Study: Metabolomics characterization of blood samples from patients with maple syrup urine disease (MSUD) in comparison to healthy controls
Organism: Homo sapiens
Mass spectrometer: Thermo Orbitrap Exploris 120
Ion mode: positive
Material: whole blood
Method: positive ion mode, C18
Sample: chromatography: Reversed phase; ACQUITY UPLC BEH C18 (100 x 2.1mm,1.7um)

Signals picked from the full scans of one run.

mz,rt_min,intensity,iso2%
345.237,5.78,5.9e6,-
294.049,5.78,8.7e5,-
94.065,5.79,1.0e6,-
84.096,5.79,2.5e6,-
265.015,5.80,8.0e6,-
453.342,5.80,3.3e6,-
301.036,5.80,1.1e6,-
282.005,5.80,9.3e5,-
331.204,5.81,6.8e6,-
455.320,5.81,5.5e6,-
138.027,5.81,5.3e6,-
151.001,5.81,1.1e6,-
248.952,5.81,8.6e5,-
143.072,5.82,4.1e6,-
493.276,5.82,3.1e6,-
256.983,5.82,2.9e6,-
969.780,5.82,1.2e6,-
151.042,5.82,1.0e6,-
223.092,5.82,1.0e6,-
131.037,5.82,1.0e6,-
179.068,5.82,8.4e5,-
161.102,5.82,3.2e6,-
239.149,5.82,2.3e6,-
255.987,5.82,1.2e6,-
97.001,5.82,1.1e6,-
88.022,5.83,1.6e6,-
162.079,5.83,9.4e5,-
454.346,5.83,8.7e5,-
94.547,5.84,1.3e7,-
164.067,5.84,5.6e6,-
293.048,5.84,2.6e6,-
101.045,5.84,1.3e6,-
130.074,5.84,1.2e6,-
278.012,5.84,9.9e5,-
203.129,5.84,9.3e5,-
214.180,5.84,8.2e5,-
140.056,5.85,7.7e6,-
274.017,5.85,7.0e6,-
169.046,5.85,5.1e6,-
254.986,5.85,4.8e6,-
143.004,5.85,4.6e6,-
162.034,5.85,2.7e6,-
200.113,5.85,2.3e6,-
244.958,5.85,2.2e6,-
213.090,5.85,2.0e6,-
216.159,5.85,2.0e6,-
190.074,5.85,1.4e6,-
202.065,5.85,1.3e6,-
266.987,5.85,1.0e6,-
104.115,5.85,8.3e5,-
219.144,5.85,7.8e5,-
221.096,5.85,7.7e5,-
103.051,5.86,4.6e6,-
84.095,5.86,3.0e6,-
285.017,5.86,1.6e6,-
283.019,5.86,1.2e6,-
291.007,5.86,8.6e5,-
92.542,5.86,8.3e5,-
116.144,5.86,6.5e6,-
159.086,5.86,2.5e6,-
158.066,5.86,9.7e5,-
165.067,5.86,8.8e5,-
103.112,5.87,8.8e6,-
230.123,5.87,8.0e6,-
124.044,5.87,2.2e6,-
153.039,5.87,1.9e6,-
232.121,5.87,1.4e6,-
140.025,5.87,1.1e6,-
257.168,5.87,9.1e5,-
217.116,5.87,8.8e5,-
160.037,5.88,6.5e6,-
157.058,5.88,3.9e6,-
84.078,5.88,3.0e6,-
184.118,5.88,1.9e6,-
227.125,5.88,1.7e6,-
204.126,5.88,1.3e6,-
87.045,5.88,1.2e6,-
179.054,5.88,1.1e6,-
151.002,5.88,9.9e5,-
179.113,5.88,9.6e5,-
229.136,5.88,8.9e5,-
141.006,5.89,9.8e6,-
83.086,5.89,7.2e6,-
220.095,5.89,5.1e6,-
74.033,5.89,5.0e6,-
263.988,5.89,3.0e6,-
187.056,5.89,2.3e6,-
84.077,5.89,1.8e6,-
267.983,5.89,1.3e6,-
249.155,5.89,1.1e6,-
181.107,5.89,9.2e5,-
201.064,5.89,1.1e7,-
203.061,5.89,5.9e6,-
222.092,5.89,2.3e6,-
102.553,5.89,2.1e6,-
114.559,5.89,1.4e6,-
231.125,5.89,1.2e6,-
211.092,5.90,1.4e7,-
202.129,5.90,8.2e6,-
192.062,5.90,4.7e6,-
246.955,5.90,2.0e6,-
198.085,5.90,1.9e6,-
267.185,5.90,1.5e6,-
210.128,5.90,1.4e6,-
209.052,5.90,1.1e6,-
226.092,5.90,8.6e5,-
269.201,5.91,7.1e6,-
268.193,5.91,2.1e6,-
268.169,5.91,1.6e6,-
225.145,5.91,1.1e6,-
334.294,5.92,3.7e6,-
551.318,5.92,2.3e6,-
94.065,5.92,1.5e6,-
221.160,5.92,1.1e6,-
112.566,5.92,8.6e5,-
182.033,5.93,5.5e6,51
513.362,5.93,4.4e6,-
265.986,5.93,3.1e6,-
94.544,5.93,2.8e6,-
214.180,5.93,1.7e6,-
104.062,5.93,1.6e6,-
228.083,5.93,1.5e6,-
181.082,5.93,1.3e6,-
244.227,5.93,1.2e6,-
161.038,5.93,9.0e5,-
168.025,5.93,3.8e6,-
442.337,5.93,2.0e6,-
425.224,5.93,1.6e6,-
357.220,5.93,1.6e6,-
398.205,5.93,1.3e6,-
86.060,5.93,7.8e5,-
443.232,5.94,4.1e6,-
202.216,5.94,2.7e6,-
148.097,5.94,1.2e6,-
479.308,5.94,9.0e5,-
106.087,5.95,1.2e6,-
232.136,5.96,5.1e6,-
144.138,5.96,2.2e6,-
236.031,5.96,1.7e6,-
353.116,5.96,1.3e6,-
94.029,5.96,1.1e6,-
141.113,5.96,1.1e6,-
709.191,5.96,1.1e6,-
116.144,5.96,1.0e7,-
382.153,5.96,4.7e6,-
355.095,5.96,3.2e6,-
244.190,5.96,2.3e6,-
214.167,5.96,1.7e6,-
266.172,5.96,1.6e6,-
182.154,5.96,1.3e6,-
375.608,5.96,1.3e6,-
102.109,5.96,9.4e5,-
177.127,5.96,9.3e5,-
593.386,5.97,8.1e6,-
193.654,5.97,4.1e6,-
226.180,5.97,3.3e6,-
359.236,5.97,1.4e6,-
571.404,5.97,1.2e6,-
431.094,5.97,1.2e6,-
192.647,5.97,9.5e5,-
381.251,5.97,7.8e5,-
687.214,5.98,1.3e7,12
588.431,5.98,9.3e6,-
199.180,5.98,5.4e6,-
309.126,5.98,1.2e6,-
260.258,5.98,9.6e5,-
467.154,5.99,8.5e6,-
191.070,5.99,8.4e6,-
327.118,5.99,7.6e6,-
291.071,5.99,7.3e6,-
332.097,5.99,6.7e6,-
164.063,5.99,6.5e6,-
351.128,5.99,6.2e6,-
365.180,5.99,5.4e6,-
227.066,5.99,5.3e6,-
246.097,5.99,5.3e6,-
147.540,5.99,4.5e6,-
286.092,5.99,4.4e6,-
121.029,5.99,4.0e6,-
136.032,5.99,4.0e6,-
190.050,5.99,3.6e6,-
267.060,5.99,3.5e6,-
84.095,5.99,3.5e6,-
304.102,5.99,2.6e6,-
417.277,5.99,2.4e6,-
150.112,5.99,2.3e6,-
305.123,5.99,2.2e6,-
241.133,5.99,1.7e6,-
320.170,5.99,1.4e6,-
290.087,5.99,1.3e6,-
260.113,5.99,1.3e6,-
255.156,5.99,1.1e6,-
389.250,5.99,7.7e5,-
167.034,6.00,5.1e6,-
205.086,6.00,3.2e6,-
130.086,6.00,1.7e6,-
344.050,6.00,1.5e6,-
505.334,6.00,1.1e6,-
228.196,6.00,1.0e7,-
250.177,6.00,2.6e6,-
